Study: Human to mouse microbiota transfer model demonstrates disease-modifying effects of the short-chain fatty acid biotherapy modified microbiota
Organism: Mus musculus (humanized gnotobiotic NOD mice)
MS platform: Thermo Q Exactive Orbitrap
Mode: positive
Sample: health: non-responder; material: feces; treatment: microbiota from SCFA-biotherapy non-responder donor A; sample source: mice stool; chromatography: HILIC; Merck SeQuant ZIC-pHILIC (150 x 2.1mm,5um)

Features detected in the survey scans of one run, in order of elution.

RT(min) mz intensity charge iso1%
10.33 159.066 1.1e6 - -
10.33 328.124 1.1e6 - -
10.33 392.184 9.9e5 - -
10.33 219.097 9.1e5 - -
10.34 196.004 2.0e6 - -
10.34 141.075 1.7e6 - -
10.34 110.060 1.3e6 - -
10.34 321.106 1.2e6 - -
10.34 352.151 9.5e5 - -
10.36 172.061 1.1e6 - -
10.36 165.076 9.5e5 - -
10.36 383.145 9.4e5 - -
10.36 215.093 8.8e5 - -
10.37 309.145 3.7e6 - -
10.37 167.599 3.6e6 - -
10.37 157.061 1.5e6 - -
10.37 176.018 1.3e6 - -
10.37 248.103 1.0e6 - -
10.40 181.098 1.5e6 - -
10.40 229.069 1.3e6 - -
10.40 483.248 1.3e6 - -
10.40 327.118 1.1e6 - -
10.42 323.123 2.7e6 - -
10.42 239.114 2.4e6 - -
10.42 175.026 2.2e6 - -
10.42 334.192 2.1e6 - -
10.42 314.137 1.9e6 - -
10.42 155.045 1.9e6 - -
10.42 266.175 1.2e6 - -
10.42 385.161 1.1e6 - -
10.42 238.070 9.2e5 - -
10.43 132.119 1.7e6 - -
10.43 138.019 1.1e6 - -
10.43 209.129 9.3e5 - -
10.45 294.096 1.9e6 - -
10.45 305.116 1.3e6 - -
10.45 340.125 1.2e6 - -
10.45 132.083 1.2e6 - -
10.45 350.183 1.1e6 - -
10.46 178.108 1.7e6 - -
10.46 132.066 1.7e6 - -
10.46 358.112 1.0e6 - -
10.46 282.119 9.8e5 - -
10.46 244.156 9.6e5 - -
10.46 236.150 9.5e5 - -
10.48 375.203 1.5e6 - -
10.48 312.157 1.3e6 - -
10.48 316.139 1.0e6 - -
10.49 260.161 4.2e6 - -
10.49 337.147 2.0e6 - -
10.49 452.213 1.6e6 - -
10.49 248.149 1.2e6 - -
10.49 271.165 1.0e6 - -
10.49 291.156 1.0e6 - -
10.49 293.113 9.0e5 - -
10.51 130.050 3.1e6 - -
10.51 188.103 2.8e6 - -
10.51 347.095 2.4e6 - -
10.51 253.119 2.1e6 - -
10.51 173.092 1.9e6 - -
10.51 289.119 1.6e6 - -
10.51 141.114 1.5e6 - -
10.51 217.108 1.1e6 - -
10.52 551.159 2.7e6 - -
10.52 92.110 2.3e6 - -
10.52 322.140 2.0e6 - -
10.52 326.183 1.8e6 - -
10.52 486.304 1.4e6 - -
10.52 401.167 1.3e6 - -
10.52 556.166 1.2e6 - -
10.52 369.130 9.6e5 - -
10.52 138.116 9.4e5 - -
10.52 330.168 9.0e5 - -
10.52 238.129 8.7e5 - -
10.54 281.150 2.2e6 - -
10.54 236.103 2.0e6 - -
10.54 243.656 1.9e6 - -
10.54 132.092 1.6e6 - -
10.54 529.177 1.5e6 - -
10.54 265.082 1.5e6 - -
10.54 152.071 1.4e6 - -
10.54 373.177 1.3e6 - -
10.54 189.124 1.2e6 - -
10.54 263.132 1.1e6 - -
10.54 290.172 9.4e5 - -
10.54 307.091 8.6e5 - -
10.55 295.128 4.3e6 - -
10.55 132.113 3.0e6 - -
10.55 335.181 2.4e6 - -
10.55 388.148 1.6e6 - -
10.55 165.103 1.4e6 - -
10.55 397.161 1.2e6 - -
10.55 132.084 1.1e6 - -
10.55 456.208 1.1e6 - -
10.55 196.601 1.1e6 - -
10.55 391.186 9.3e5 - -
10.55 440.211 9.0e5 - -
10.57 203.056 1.5e6 - -
10.57 210.124 9.9e5 - -
10.57 356.182 9.8e5 - -
